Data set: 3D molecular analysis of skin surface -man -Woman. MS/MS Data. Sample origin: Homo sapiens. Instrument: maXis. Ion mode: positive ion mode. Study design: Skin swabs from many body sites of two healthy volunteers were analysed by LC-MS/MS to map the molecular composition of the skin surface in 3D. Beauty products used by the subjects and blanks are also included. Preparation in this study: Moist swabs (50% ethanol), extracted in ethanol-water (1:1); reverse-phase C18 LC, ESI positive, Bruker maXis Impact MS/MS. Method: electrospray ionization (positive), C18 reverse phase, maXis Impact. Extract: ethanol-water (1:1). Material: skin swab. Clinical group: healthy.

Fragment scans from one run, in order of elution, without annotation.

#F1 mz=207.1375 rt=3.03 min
123.8471 58
131.0457 43
136.1132 41
151.1111 61
153.1413 7
159.0847 45
186.0714 58
205.0770 45
205.1055 58
207.1373 100

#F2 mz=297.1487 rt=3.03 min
87.1171 49
159.1198 48
252.1762 50
255.0670 61
258.2506 46
259.0464 63
264.1585 48
278.1920 50
279.1364 90
295.1484 100

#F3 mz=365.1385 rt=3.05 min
207.0568 100
209.0751 86
211.0771 82
241.0308 92
241.0741 94
307.2018 82
335.1024 90
345.2339 80
363.1471 88
363.1907 94

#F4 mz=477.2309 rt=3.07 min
133.0490 100
154.0834 90
185.2168 92
199.0588 96
222.0630 88
235.0915 86
251.1149 84
265.1034 88
353.0847 92
475.3354 90

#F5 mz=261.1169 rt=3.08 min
78.9948 77
105.0728 80
109.0640 75
207.1540 67
209.1152 80
225.1460 75
247.0658 92
251.0780 100
257.0763 72
259.1195 70

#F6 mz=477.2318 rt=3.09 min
114.1034 39
207.0968 37
223.1352 41
235.0946 40
265.1456 37
268.0868 48
279.1306 37
366.1362 43
459.1370 50
477.2288 100

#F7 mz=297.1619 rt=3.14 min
99.8852 29
123.1107 30
207.9545 33
212.0994 30
223.0285 28
235.0096 32
281.1078 36
281.2246 31
295.1513 54
297.1657 100

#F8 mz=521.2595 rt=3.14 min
211.0816 24
222.8205 24
281.1419 24
293.7510 27
297.0692 23
307.1569 26
351.0352 24
411.1879 28
413.0789 24
521.2618 100

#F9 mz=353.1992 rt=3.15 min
163.0022 39
194.0949 38
243.1836 35
274.0744 34
299.0554 40
311.0973 36
319.0854 50
335.1940 35
342.1460 37
353.1943 100

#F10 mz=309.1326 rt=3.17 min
127.0485 21
143.1879 29
167.1450 27
187.1157 22
195.0613 29
197.0902 24
307.1119 27
307.1572 22
307.1921 26
309.1319 100

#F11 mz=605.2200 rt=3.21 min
211.0888 19
231.1548 20
256.1138 18
265.1103 18
305.0811 17
333.1407 18
388.1393 17
454.1017 26
603.2071 72
605.2161 100

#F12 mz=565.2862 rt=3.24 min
137.0298 11
265.1009 13
307.1551 11
309.1381 11
321.1347 11
323.1469 18
354.0437 12
545.3200 12
563.1326 17
565.2825 100

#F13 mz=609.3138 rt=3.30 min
264.1456 38
265.1559 37
353.2041 69
363.1533 40
365.1360 51
383.2005 37
489.9748 52
512.3097 39
593.0656 36
609.3084 100

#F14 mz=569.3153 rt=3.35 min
135.1188 9
249.1069 15
267.1530 12
283.1555 14
289.1499 9
401.2111 10
427.1031 10
517.0684 10
567.3064 10
569.3134 100

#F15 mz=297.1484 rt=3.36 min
97.0627 34
97.1137 33
125.0616 34
147.0864 36
163.1164 37
198.0774 34
221.1182 35
244.1185 33
257.2468 95
279.1369 100

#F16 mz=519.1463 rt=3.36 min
153.0550 21
181.0468 20
183.0510 22
223.0521 23
299.0861 23
337.1204 22
387.2026 24
467.2117 22
516.1771 21
519.1505 100

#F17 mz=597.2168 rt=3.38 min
109.0662 48
117.0047 50
131.0844 46
181.0538 65
263.0923 67
337.0986 54
367.1257 50
417.1523 100
436.1817 48
579.3600 50

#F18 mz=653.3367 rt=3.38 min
103.0528 13
133.0905 15
140.0540 13
334.1851 14
339.1828 21
489.6528 14
535.1603 15
537.1651 17
589.3145 14
653.3333 100

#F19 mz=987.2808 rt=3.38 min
207.0684 25
333.1380 26
383.4676 27
408.2023 29
415.2294 28
465.6945 31
490.1110 29
505.1280 100
507.1322 26
796.2673 28

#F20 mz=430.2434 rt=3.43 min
115.0453 32
163.0403 31
195.1277 33
203.1519 35
216.1244 41
236.1521 30
277.0711 32
293.2019 26
428.2684 29
430.2372 100

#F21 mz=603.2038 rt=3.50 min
181.0534 20
282.1470 15
286.7931 12
293.1513 14
322.0936 12
349.1625 17
365.1326 20
405.0886 13
435.0219 13
603.2032 100

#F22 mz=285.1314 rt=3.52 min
125.0974 68
155.0736 75
158.0972 66
197.1795 72
203.1804 68
209.1186 100
211.0755 72
213.1007 74
256.1237 66
283.2845 68

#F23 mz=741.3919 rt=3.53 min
148.1143 11
151.0403 11
245.0776 12
325.1151 10
401.1639 15
411.2486 10
433.1884 13
600.6757 10
684.4180 10
741.3848 100

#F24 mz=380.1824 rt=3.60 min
161.0917 22
166.0888 24
247.1381 22
248.1373 100
249.1384 24
291.1129 22
303.1964 22
362.2319 31
371.0353 20
374.1357 23

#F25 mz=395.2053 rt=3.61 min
108.1058 9
121.0586 9
210.1239 10
259.1581 9
321.7747 9
333.1231 8
341.2035 15
369.7134 8
393.2426 11
395.2061 100

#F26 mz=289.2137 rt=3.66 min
163.9360 20
170.1546 100
171.1570 30
184.1217 26
233.1215 23
251.1721 21
267.1136 26
272.1270 22
286.9948 22
289.2162 25

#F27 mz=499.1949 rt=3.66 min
151.0401 27
152.0398 27
179.0393 27
245.1646 30
281.1410 28
297.1789 31
340.1716 28
425.1312 34
497.1721 35
499.1929 100

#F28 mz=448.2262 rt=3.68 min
121.0590 11
177.1060 11
285.1313 11
287.0424 13
296.1406 12
318.2152 11
419.2184 11
425.1032 14
437.2288 19
448.2250 100

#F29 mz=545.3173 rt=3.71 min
131.0504 47
181.0506 42
185.0765 39
263.1310 44
267.1139 52
486.2505 48
515.9248 44
523.3202 45
524.3041 40
545.3187 100

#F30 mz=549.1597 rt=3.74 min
177.1270 11
182.0507 9
283.1772 10
333.1636 9
339.0383 12
457.1566 10
465.0978 10
475.7996 10
515.7842 9
549.1566 100

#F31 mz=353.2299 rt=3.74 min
140.9695 32
173.1706 36
181.1254 32
251.1532 32
258.0734 39
271.1560 34
285.0727 36
351.1753 85
351.2107 100
353.2261 95

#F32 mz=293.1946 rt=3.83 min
109.8598 53
112.0549 54
125.1620 48
156.1385 49
211.1297 58
229.0554 49
230.0970 54
255.2772 51
273.0540 48
279.6884 100

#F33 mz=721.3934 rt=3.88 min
242.0980 40
407.2038 38
486.6884 36
516.1271 39
532.6808 37
696.2982 37
707.8317 50
718.9061 98
719.4171 84
721.3851 100

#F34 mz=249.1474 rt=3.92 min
115.9631 29
130.0793 37
186.8164 39
205.1372 31
209.1246 30
229.1609 33
233.0703 28
241.8882 31
247.1324 29
249.1468 100

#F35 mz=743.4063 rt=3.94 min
177.0796 32
275.0971 31
363.2334 30
385.1668 47
476.0652 30
575.2626 34
672.2109 32
740.8940 66
740.9304 61
743.4045 100

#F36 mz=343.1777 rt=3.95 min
157.0854 36
163.0743 100
181.0534 67
191.0734 44
233.1128 42
239.9080 36
243.1621 51
307.1983 39
326.2073 52
343.1738 87

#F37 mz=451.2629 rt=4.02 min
148.0877 18
197.1487 18
245.1336 18
249.1463 18
289.0419 18
433.2517 24
449.1575 18
449.2043 32
449.2535 42
451.2675 100

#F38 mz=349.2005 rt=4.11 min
171.8379 20
221.1516 17
240.1335 20
254.9693 18
267.1243 22
276.0558 22
309.0968 17
333.1719 19
347.1717 18
349.1983 100

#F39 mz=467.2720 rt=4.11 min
165.1007 32
221.1457 33
281.1320 34
409.2581 32
447.1867 34
459.9071 33
461.9228 53
462.2449 51
465.1914 36
465.2466 100

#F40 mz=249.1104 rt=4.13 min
115.0559 38
121.1026 27
132.1257 29
135.8788 28
149.0192 30
158.0746 33
164.1146 32
227.9540 30
247.1320 30
249.1115 100

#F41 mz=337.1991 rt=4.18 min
99.9569 24
169.0158 25
205.0886 27
212.2011 31
243.1434 28
259.1748 26
290.1124 27
292.1466 23
335.1825 100
337.1966 79

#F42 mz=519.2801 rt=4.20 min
135.1167 16
154.0839 15
188.1436 18
192.8880 21
234.1228 19
305.1408 17
483.2140 15
498.5020 29
501.2476 17
519.2771 100

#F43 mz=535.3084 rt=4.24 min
133.0823 94
188.1051 69
267.1659 73
285.8463 65
295.1581 79
506.2817 68
520.2874 69
533.2867 67
533.2936 93
535.3100 100

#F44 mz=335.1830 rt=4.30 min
137.0577 20
165.1131 17
247.1165 18
273.0638 18
294.0843 19
318.1795 19
333.1594 19
333.1969 26
333.2303 21
335.1800 100

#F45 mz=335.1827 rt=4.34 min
178.0422 21
201.1372 22
215.1395 37
216.7540 21
222.0666 21
224.9977 23
234.0556 20
248.7462 24
333.1752 21
335.1844 100

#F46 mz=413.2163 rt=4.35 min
83.0436 24
171.0895 23
181.0505 37
196.0548 26
207.1316 24
224.1387 22
239.1285 26
259.1715 22
404.6757 23
413.2139 100

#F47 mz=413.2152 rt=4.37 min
184.0735 23
193.1231 22
207.0975 20
209.8679 20
273.1201 20
275.1688 24
381.2578 21
383.1138 24
397.2439 20
413.2151 100

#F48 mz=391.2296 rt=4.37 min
119.0874 20
203.1295 27
215.1464 24
231.1202 34
245.1349 36
292.1775 22
321.0157 22
373.2170 100
375.2334 34
389.2111 40

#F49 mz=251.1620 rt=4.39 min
90.9006 5
177.9171 5
220.0923 5
227.9598 5
230.1890 5
233.0880 6
245.1333 5
247.0942 6
249.1441 9
251.1606 100

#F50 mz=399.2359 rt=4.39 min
136.0760 100
165.0950 75
217.1113 84
233.1974 91
281.1442 80
294.1226 79
311.1144 84
363.2515 95
381.2566 80
397.1628 91

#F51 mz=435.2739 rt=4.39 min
184.1108 26
198.1909 30
223.1026 26
251.1634 56
321.1183 27
321.1698 27
322.7039 26
359.1548 27
370.1271 29
435.2700 100

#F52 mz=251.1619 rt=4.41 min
78.8692 12
133.0972 13
177.0842 12
178.8846 14
201.0265 17
211.0943 12
215.1038 14
232.0435 12
233.1547 14
251.1596 100

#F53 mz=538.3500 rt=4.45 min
153.0943 46
309.1129 45
338.1027 43
394.0352 43
445.1079 47
450.1232 42
535.2335 46
535.3269 100
536.2785 94
536.3230 43

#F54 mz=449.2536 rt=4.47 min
197.1206 17
251.1311 18
307.2021 22
336.1847 18
363.2137 18
405.2160 17
410.1148 19
418.1223 21
447.2346 34
449.2530 100

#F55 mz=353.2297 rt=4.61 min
150.0636 21
173.0950 26
239.0672 21
273.1826 28
275.2095 28
307.1888 25
313.2148 21
351.2093 33
351.2187 45
353.2314 100

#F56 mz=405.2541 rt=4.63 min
117.0757 14
118.8722 14
130.1085 13
217.1378 44
245.1370 16
369.2200 17
387.2367 100
388.2428 17
403.1620 19
405.2570 16

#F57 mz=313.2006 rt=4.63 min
137.0272 66
149.0579 100
185.1168 70
193.1198 63
216.0977 74
226.0615 71
251.1593 79
275.1460 74
277.2067 84
311.1482 67

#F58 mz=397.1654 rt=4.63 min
141.8973 69
145.0322 81
147.0406 77
236.1488 81
327.0796 69
341.2148 68
363.2173 70
367.1883 73
395.2393 77
397.1704 100

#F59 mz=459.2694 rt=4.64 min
145.0993 85
171.1021 66
210.1096 69
213.1178 69
234.1131 84
234.7836 73
253.0808 85
457.1840 93
457.2086 69
459.2635 100

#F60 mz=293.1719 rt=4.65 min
121.1029 62
156.1982 54
170.1040 58
211.9832 54
238.2056 63
275.2087 63
275.9885 54
277.1768 57
287.1969 60
293.1679 100
